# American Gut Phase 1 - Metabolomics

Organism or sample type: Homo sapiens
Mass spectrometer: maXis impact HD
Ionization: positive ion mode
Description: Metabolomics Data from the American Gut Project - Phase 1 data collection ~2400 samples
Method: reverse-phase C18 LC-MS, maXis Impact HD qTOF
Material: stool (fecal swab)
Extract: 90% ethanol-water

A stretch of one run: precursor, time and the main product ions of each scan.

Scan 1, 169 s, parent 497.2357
m/e,I
184.0032,27
188.0904,39
214.8867,29
231.0562,29
249.0737,37
251.1266,40
252.0115,33
253.1387,27
283.0971,28
289.0560,33
330.1197,43
343.7972,29
345.1380,32
350.1092,34
373.1296,49
402.9579,36
408.1151,53
422.2154,39
442.3969,47
459.2619,28
495.2426,500
497.2342,999

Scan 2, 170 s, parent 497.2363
m/e,I
437.2433,91
495.2406,999
497.2357,304

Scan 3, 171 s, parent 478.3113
m/e,I
89.0585,457
133.0843,580
134.0848,34
177.1120,228
221.1352,86
371.2231,36
415.2534,37
441.2746,31
459.2794,999
460.2832,235
461.2876,48
476.3062,643
478.3119,70

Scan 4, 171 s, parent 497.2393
m/e,I
437.2377,121
438.2375,35
495.2398,999
497.2407,125

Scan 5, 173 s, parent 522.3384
m/e,I
87.0420,34
89.0584,488
133.0847,550
134.0888,37
177.1109,272
221.1365,85
265.1646,46
309.1897,35
353.2179,37
503.3062,999
504.3077,249
505.3090,62
520.3325,954
522.3373,52

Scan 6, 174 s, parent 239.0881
m/e,I
112.1118,60
133.0848,140
134.0491,57
171.1242,69
186.9996,74
203.9373,94
211.1089,57
216.0371,103
225.0135,80
239.0853,999

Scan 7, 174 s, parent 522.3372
m/e,I
87.0432,35
89.0590,399
133.0850,441
177.1113,230
221.1387,58
503.3057,999
504.3097,194
505.3107,47
520.3320,790
522.3402,41

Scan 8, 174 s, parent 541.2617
m/e,I
93.0717,38
267.9285,34
357.2378,30
467.0688,30
481.2636,116
482.2749,40
538.9558,33
539.2666,999
541.2612,877

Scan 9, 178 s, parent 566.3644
m/e,I
89.0589,347
133.0847,336
177.1104,131
221.1346,44
547.3307,611
548.3347,151
549.3377,46
564.3583,999
566.3635,77

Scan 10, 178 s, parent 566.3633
m/e,I
89.0587,247
133.0849,307
177.1115,128
221.1381,31
547.3326,616
548.3348,164
549.3370,37
564.3587,999
566.3637,64

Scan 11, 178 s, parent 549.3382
m/e,I
87.0426,72
89.0591,617
131.0690,60
133.0846,648
134.0889,56
175.0951,43
177.1116,450
178.1152,52
221.1371,128
265.1615,68
309.1862,40
353.2151,39
415.2541,35
503.3084,70
547.3307,999
549.3377,47

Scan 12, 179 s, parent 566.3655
m/e,I
89.0583,226
133.0844,257
177.1114,122
221.1369,42
547.3324,613
548.3351,169
549.3397,32
564.3591,999
566.3648,70

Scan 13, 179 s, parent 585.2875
m/e,I
525.2907,116
583.2930,999
585.2874,349

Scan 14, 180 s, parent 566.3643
m/e,I
87.0427,61
89.0582,408
133.0851,452
134.0866,33
175.0951,38
177.1116,156
221.1374,39
309.1902,42
547.3321,707
548.3366,98
549.3364,44
564.3590,999
566.3633,38

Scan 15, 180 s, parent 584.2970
m/e,I
109.0983,36
192.0328,45
195.1219,42
208.9620,36
283.0980,38
285.1151,38
352.9400,50
359.1460,46
365.1331,44
478.2298,41
491.6519,45
506.1271,38
525.0360,38
525.2966,403
526.2964,101
527.2991,79
543.0507,42
558.0117,53
558.0535,40
568.3774,55
582.2235,36
584.2986,999

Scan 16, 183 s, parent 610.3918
m/e,I
89.0589,213
133.0845,240
177.1107,82
591.3577,423
592.3599,106
608.3857,999
610.3897,68

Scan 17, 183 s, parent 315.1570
m/e,I
89.0570,39
126.0432,49
133.0829,183
139.0486,43
149.0249,44
163.0257,99
166.0974,39
173.0785,46
188.1027,56
218.0984,39
221.0052,50
221.1351,44
225.1253,51
233.0667,56
240.0992,46
251.0759,199
271.1434,47
277.0931,122
284.1820,43
287.1979,44
293.1421,231
315.1569,999

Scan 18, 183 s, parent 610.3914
m/e,I
89.0585,176
133.0848,247
177.1116,117
221.1377,49
591.3585,413
592.3609,112
608.3852,999
610.3908,71

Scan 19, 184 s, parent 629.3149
m/e,I
282.1039,33
569.3116,171
627.3193,999
629.3156,514

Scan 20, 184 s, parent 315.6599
m/e,I
89.0572,716
133.0841,224
139.0521,217
141.1063,210
144.0780,375
145.0161,440
161.0647,184
163.0233,184
163.1140,217
166.0947,250
174.0228,237
183.0735,217
189.0424,289
225.0627,171
233.0591,204
239.1390,230
251.0774,362
254.1384,230
271.1096,322
277.1029,421
293.1416,473
315.6605,999

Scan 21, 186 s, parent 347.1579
m/e,I
86.0827,46
115.9516,57
123.1193,55
128.1095,57
133.0794,108
142.0582,44
151.0051,48
197.1101,44
204.0618,232
205.0228,44
211.0298,50
219.1243,67
225.8235,50
227.0811,51
231.0915,55
251.1223,48
253.1178,62
274.1339,48
299.2086,50
333.1831,53
338.6922,46
347.1571,999

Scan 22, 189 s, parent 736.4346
m/e,I
87.0423,74
89.0581,97
111.0466,67
133.0842,155
134.0880,48
155.0681,107
177.1087,84
217.1087,48
265.0475,52
288.1548,53
349.1921,53
363.1283,68
422.1244,79
555.1735,47
615.5143,53
632.1041,62
656.1840,47
705.3213,47
719.4025,220
720.4031,92
729.3257,48
736.4289,999

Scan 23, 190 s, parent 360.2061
m/e,I
87.0414,175
89.0593,999
95.0507,117
133.0845,354
144.0740,324
166.0922,715
175.0957,157
177.1112,335
187.1029,128
188.0993,186
210.1125,259
231.1114,117
232.1288,175
239.1461,124
245.9792,120
262.1318,117
307.1752,117
312.8569,124
351.1995,117
351.7020,215
358.0230,124
358.1858,139

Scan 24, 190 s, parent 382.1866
m/e,I
83.0464,87
89.0597,260
117.0675,64
120.0759,72
133.0849,87
133.9671,64
137.0935,64
210.1189,77
219.1017,57
220.1199,74
230.1112,69
239.0848,64
249.1014,84
266.9665,67
296.1530,59
304.1285,69
318.8308,64
364.9404,69
366.3267,57
371.7007,265
380.1848,114
382.1904,999

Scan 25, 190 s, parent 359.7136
m/e,I
86.0941,78
89.0588,999
131.0692,75
133.0845,433
134.0936,94
136.1297,74
144.0767,537
166.0894,511
177.1117,404
188.1056,318
210.1172,137
211.1215,115
217.1029,100
221.1402,102
227.1744,81
232.1314,127
254.1421,113
284.1391,94
327.2005,77
337.1631,106
351.2033,398
351.7031,110

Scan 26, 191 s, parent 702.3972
m/e,I
611.9342,16
700.2925,21
702.3969,999

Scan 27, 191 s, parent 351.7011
m/e,I
87.0417,106
89.0586,999
102.0619,77
103.0770,89
111.0723,79
133.0851,445
144.0771,134
166.0885,596
175.0969,92
177.1109,448
188.1030,267
221.1134,151
221.1445,131
227.1938,82
233.0832,84
262.0819,89
265.1653,156
273.0641,79
283.1729,87
294.1459,92
323.1074,79
325.0110,79

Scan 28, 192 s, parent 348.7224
m/e,I
80.0548,52
89.0582,999
90.0638,120
102.0661,210
124.0813,170
129.0626,53
133.0849,757
144.0775,87
155.1014,289
156.0787,53
164.1044,77
166.0996,75
177.1126,393
178.1067,100
188.1066,172
188.9888,63
199.1211,145
221.1358,89
227.2077,55
243.1463,79
323.0207,52
340.2082,134

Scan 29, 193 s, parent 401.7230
m/e,I
89.0603,813
103.0391,292
131.0637,327
133.0846,999
208.0968,787
221.1379,575
230.1134,310
252.1310,654
265.9539,362
296.1501,486
304.1726,318
316.1977,345
343.0880,407
344.1242,300
347.1626,433
349.1696,354
350.8416,327
362.1886,292
365.2009,292
367.7294,318
376.9959,477
393.2117,796

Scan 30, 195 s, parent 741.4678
m/e,I
87.0433,75
89.0583,999
90.0612,57
113.0376,37
131.0468,40
133.0850,612
177.1087,237
189.0536,49
199.1043,40
221.1288,67
273.1447,41
385.0659,42
472.1277,39
554.1368,37
658.5900,45
691.9071,51
721.3635,45
723.3333,45
723.4391,435
724.4501,98
726.4508,41
741.4660,844

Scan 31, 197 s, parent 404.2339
m/e,I
89.0600,999
90.0621,121
113.0577,114
122.0930,132
133.0870,600
144.0780,583
147.0922,121
166.0898,780
177.1113,527
188.1039,295
210.1125,163
232.1126,121
241.1336,135
254.1408,302
256.2112,191
261.1230,153
276.1621,149
327.2166,135
367.0764,121
378.9735,156
395.2223,347
396.2280,170

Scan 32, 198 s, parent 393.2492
m/e,I
80.0546,62
89.0594,999
102.0673,73
131.0679,59
133.0840,640
134.0909,71
155.0985,212
166.0885,128
168.1076,91
177.1119,435
188.0993,126
199.1252,160
210.1151,59
216.9198,42
221.1384,240
222.1388,59
232.1303,65
243.1537,55
265.1648,96
384.2325,135
384.7365,45
391.1953,68

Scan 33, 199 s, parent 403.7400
m/e,I
80.0545,97
89.0586,962
90.0621,127
133.0845,999
144.0750,463
155.1008,315
166.0903,526
177.1104,338
188.0805,90
188.1043,368
195.1199,86
199.1229,221
210.1181,378
221.1424,225
232.1298,262
265.1650,88
384.2325,232
384.7372,208
392.7455,120
393.2579,93
395.2263,747
395.7157,238

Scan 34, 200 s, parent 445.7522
m/e,I
87.0431,321
89.0578,999
131.0826,206
133.0842,581
147.0223,218
155.0954,248
161.0646,224
177.1081,242
179.1354,212
180.1071,266
214.1330,236
239.0963,212
248.1681,218
263.1503,206
279.1597,212
305.0849,230
318.1409,212
347.1484,224
360.2144,248
434.7581,424
437.2353,829
438.2336,291

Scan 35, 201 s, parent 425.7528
m/e,I
89.0590,999
131.0709,97
133.0844,883
144.0766,233
155.1009,87
166.0889,276
177.1112,397
188.1030,492
197.1104,97
199.1225,81
210.1146,354
221.1393,244
232.1319,149
254.1407,186
276.1556,226
395.2224,160
406.2520,175
406.7495,89
414.7485,86
415.2598,126
417.2380,431
417.7399,305

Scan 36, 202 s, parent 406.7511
m/e,I
76.8984,52
80.0534,95
87.0440,138
89.0582,999
90.0626,66
102.0666,225
124.0829,101
133.0849,757
134.0253,52
142.0901,111
155.0981,212
164.0968,75
168.0858,44
168.1045,87
177.1111,556
193.0513,61
199.1225,146
220.8256,51
221.1354,195
265.1620,112
372.2280,44
391.2384,46

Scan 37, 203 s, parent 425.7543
m/e,I
87.0482,76
89.0588,999
102.0656,177
124.0797,157
133.0851,587
144.0727,146
155.1005,86
166.0875,321
175.0910,89
177.1110,599
178.1134,92
188.0997,188
210.1147,214
219.1194,83
232.1307,169
262.1339,70
276.1536,86
393.2122,83
406.7536,174
415.2531,70
417.2473,182
425.7596,81

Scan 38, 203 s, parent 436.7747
m/e,I
87.0422,82
89.0587,999
102.0667,63
124.0789,156
133.0852,844
144.0779,140
146.0948,69
155.0989,189
166.0878,211
168.0999,62
177.1112,505
178.1143,61
188.1015,152
199.1275,247
210.1174,151
221.1364,337
243.1485,200
265.1626,92
284.1782,68
428.2625,160
435.2193,393
436.7729,79

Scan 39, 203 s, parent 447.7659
m/e,I
89.0583,999
102.0669,79
133.0853,695
144.0772,121
155.0995,53
166.0864,72
177.1114,538
178.1135,73
188.1009,243
210.1163,241
221.1358,252
232.1282,152
243.1504,57
254.1404,135
283.1732,91
428.2616,241
429.2619,99
436.7797,116
437.2856,53
439.2506,370
439.7582,160
440.2605,57

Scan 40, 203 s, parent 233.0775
m/e,I
88.0751,62
102.0562,31
102.9997,30
120.0642,37
131.9721,23
140.9149,31
167.9517,35
185.0952,26
186.1902,43
187.1246,40
187.1879,37
188.1056,25
199.0931,35
207.0513,42
214.1828,20
218.1138,25
233.0777,999

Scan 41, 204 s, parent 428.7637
m/e,I
80.0540,136
89.0585,732
90.0611,58
102.0667,174
117.0896,48
129.0848,48
131.0700,42
133.0848,999
155.0996,245
156.0978,70
164.1003,76
168.1069,59
175.0917,72
177.0778,45
177.1109,336
199.1212,187
200.1284,45
221.1397,142
243.1522,109
265.1675,46
330.1228,39
426.1718,51

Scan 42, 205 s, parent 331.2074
m/e,I
99.0430,23
116.0651,19
167.0704,26
179.0696,16
200.0936,27
218.1349,29
219.1099,30
227.1135,41
228.1185,27
241.0954,21
250.0195,37
256.1917,19
272.1173,26
273.1707,20
275.2005,19
286.2659,27
301.1200,23
311.0473,20
311.2223,16
329.1288,25
329.1844,108
331.2073,999

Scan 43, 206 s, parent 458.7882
m/e,I
87.0425,72
89.0588,913
90.0636,72
124.0786,109
131.0683,96
133.0852,999
144.0760,157
155.0979,129
166.0917,99
168.1093,70
177.1116,686
180.0992,151
188.1019,158
199.1228,210
210.1157,83
221.1396,188
232.1239,74
243.1524,132
265.1669,122
305.1847,100
450.7790,68
457.2383,299

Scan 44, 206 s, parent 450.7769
m/e,I
80.0539,120
87.0430,112
89.0580,697
90.0631,42
102.0688,69
111.0720,42
133.0842,999
142.0899,32
146.0930,69
149.0237,34
155.0986,123
164.1016,62
168.1068,45
175.0941,55
177.1104,347
178.1144,43
188.1000,45
193.0512,69
199.1249,80
221.1372,228
235.1167,33
243.1502,113

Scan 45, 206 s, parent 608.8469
m/e,I
89.0579,550
133.0840,903
177.1111,254
199.0925,213
217.1035,172
251.0818,98
261.1298,113
283.1747,125
287.1474,100
345.1850,396
375.1945,113
437.2348,219
470.2649,101
481.2561,119
486.2615,191
589.3387,105
597.8574,144
598.8609,119
600.3344,999
600.8378,261
601.3403,236
606.8681,101

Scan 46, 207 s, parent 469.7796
m/e,I
89.0582,999
133.0846,973
134.0886,156
144.0747,363
166.0898,222
177.1124,788
188.1043,455
199.1234,172
210.1149,217
221.1367,206
232.1284,267
233.0704,99
243.1519,200
254.1412,196
309.1933,97
450.2690,110
450.7808,191
458.7818,227
459.2862,115
461.2667,585
461.7666,268
462.2685,168

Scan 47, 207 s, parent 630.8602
m/e,I
87.0425,201
89.0584,451
133.0852,627
177.1135,281
217.0995,102
287.1445,220
305.1496,215
309.1951,129
371.2278,105
393.2101,119
437.2370,239
526.2906,110
611.3534,362
611.8507,131
619.8634,349
620.3666,319
620.8669,100
622.3473,999
622.8530,531
623.3460,382
628.3847,180
630.8553,625

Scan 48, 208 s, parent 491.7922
m/e,I
87.0425,98
89.0585,999
133.0846,832
144.0763,152
166.0894,167
177.1102,736
188.1020,174
193.0483,245
210.1160,211
219.1164,71
221.1369,172
232.1283,393
254.1459,190
276.1548,307
472.2914,167
480.8008,194
481.3036,113
483.2799,529
483.7862,306
484.2794,104
489.3151,105
491.7990,178

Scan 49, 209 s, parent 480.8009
m/e,I
89.0586,999
102.0699,52
124.0804,67
131.0676,61
133.0847,883
144.0772,72
146.0925,78
155.0966,132
166.0871,175
177.1110,531
188.1037,140
199.1263,313
210.1158,144
221.1368,264
232.1283,53
243.1128,53
243.1494,171
265.1629,50
397.2382,67
472.2838,80
472.7912,52
479.2474,237

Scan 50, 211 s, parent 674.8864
m/e,I
89.0589,526
133.0852,922
137.0590,187
177.1110,284
199.0959,137
243.1206,192
261.1266,192
305.1572,237
327.2014,174
393.2089,180
437.2282,182
481.2617,230
569.3137,165
655.3810,160
655.8957,142
656.3812,130
663.9019,309
664.3986,269
666.3801,999
666.8712,613
667.3802,379
674.8826,940

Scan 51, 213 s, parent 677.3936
m/e,I
87.0444,139
89.0577,423
90.0595,171
133.0843,999
177.1124,547
243.1197,148
261.1296,124
283.1671,153
287.1468,113
393.2106,131
415.2546,177
426.2424,124
481.2530,197
592.3294,115
666.3692,521
666.8748,388
667.3809,155
674.3591,417
674.8907,273
675.3586,200
675.3865,237
675.8542,213

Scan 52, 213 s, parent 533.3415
m/e,I
87.0453,112
89.0583,999
133.0847,633
144.0743,176
149.0211,162
175.0925,118
177.1091,818
193.0473,232
210.1185,159
221.1392,254
237.0715,124
276.1519,104
309.1928,176
320.1801,104
342.1935,140
517.3275,213
524.8268,536
525.3366,415
527.3053,508
527.7897,142
531.2831,131
533.3381,209

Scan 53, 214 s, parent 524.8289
m/e,I
80.0537,91
87.0441,76
89.0582,714
102.0657,116
124.0798,87
131.0683,96
133.0847,999
134.0890,99
144.0744,100
155.0959,103
166.0900,154
177.1103,822
188.0999,127
199.1247,103
210.1191,142
221.1379,473
243.1495,213
265.1661,156
298.1664,102
516.3160,146
523.2773,226
524.8263,156

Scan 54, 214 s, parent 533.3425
m/e,I
87.0424,174
89.0589,819
124.0793,142
133.0853,999
149.0218,124
175.1011,135
177.1118,561
193.0483,247
199.1239,156
210.1153,307
221.1389,334
232.1288,116
265.1684,155
516.3193,211
516.8102,87
519.2391,136
524.8275,412
525.3270,266
525.8235,97
527.3112,280
527.8093,185
533.3395,149

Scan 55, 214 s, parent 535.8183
m/e,I
89.0584,999
124.0807,98
133.0847,684
144.0762,108
155.0951,163
168.1081,103
177.1118,666
188.1007,94
193.0501,231
199.1235,175
210.1156,193
221.1388,274
232.1305,147
237.0759,193
243.1478,132
254.1436,148
276.1545,176
519.2457,128
525.3426,133
527.3113,200
527.8101,181
528.3157,99

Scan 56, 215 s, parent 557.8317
m/e,I
89.0588,684
133.0848,999
134.0906,97
144.0763,134
166.0912,95
177.1084,255
178.1130,130
188.1022,136
210.1170,188
221.1364,244
232.1308,227
243.1512,191
254.1445,133
276.1517,197
538.8307,98
546.8392,363
547.3432,394
549.3183,552
549.8223,439
550.3174,112
555.3529,171
557.8299,619

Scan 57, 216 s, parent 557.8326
m/e,I
89.0581,682
133.0848,999
144.0754,245
166.0900,189
177.1122,649
210.1118,215
221.1412,181
232.1271,210
254.1430,161
274.1776,109
276.1564,117
287.6832,107
298.1695,114
538.8212,109
546.8440,316
547.3398,283
549.3228,665
549.8171,473
555.2174,108
555.3557,251
555.8617,118
557.8337,830

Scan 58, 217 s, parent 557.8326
m/e,I
89.0584,652
102.0665,72
103.0402,70
124.0813,106
133.0848,999
155.0992,185
164.1003,75
177.1106,606
199.1235,245
208.1323,96
221.1377,385
240.1117,71
243.1533,161
265.1641,147
276.1532,87
353.2108,77
538.8231,80
546.8430,123
547.3342,75
549.3173,200
549.8311,107
555.3501,121

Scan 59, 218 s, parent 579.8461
m/e,I
89.0587,999
133.0850,786
134.0870,143
144.0769,264
177.1118,334
188.1027,326
193.0493,492
221.1410,268
237.0750,340
254.1433,128
276.1532,170
560.8366,149
563.2686,192
568.8629,267
569.3557,224
569.8635,175
571.3314,431
571.8378,238
572.3287,137
577.3686,211
577.8655,212
579.8441,866

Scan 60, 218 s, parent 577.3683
m/e,I
89.0578,742
133.0837,999
177.1118,645
188.1023,164
193.0493,518
210.1165,205
221.1365,372
237.0748,154
254.1431,173
298.1660,130
309.1953,112
340.7240,116
427.7643,106
551.2932,113
568.8539,926
569.3600,348
569.8537,200
571.2521,100
571.3282,669
571.8368,397
572.3347,142
577.3689,450

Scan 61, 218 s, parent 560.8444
m/e,I
87.0422,201
89.0583,723
90.0638,65
102.0673,144
117.0900,110
124.0795,74
131.0690,93
133.0854,999
134.0870,189
144.0783,96
146.0923,71
155.0969,161
168.1085,69
175.0908,111
177.1116,774
178.1148,74
193.0513,103
199.1245,296
221.1379,273
237.0765,69
243.1535,126
265.1615,133

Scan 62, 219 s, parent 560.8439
m/e,I
89.0585,999
90.0614,120
102.0658,108
103.0363,115
124.0792,181
132.9996,74
133.0834,866
146.0947,117
153.0448,83
155.0972,289
177.1110,542
193.0465,232
199.1239,453
221.1049,79
221.1372,424
243.1524,174
265.1587,260
283.1681,75
287.1769,74
441.2691,115
549.3264,88
558.8615,110

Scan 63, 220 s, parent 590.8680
m/e,I
87.0419,89
89.0585,786
102.0689,89
117.0894,116
133.0847,999
134.0917,89
144.0771,99
146.0928,101
166.0890,302
177.1120,516
188.1020,199
199.1238,124
210.1144,90
221.1396,268
243.1484,213
254.1409,135
265.1622,234
276.1521,140
283.1716,92
295.6877,102
589.3127,345
590.8636,172
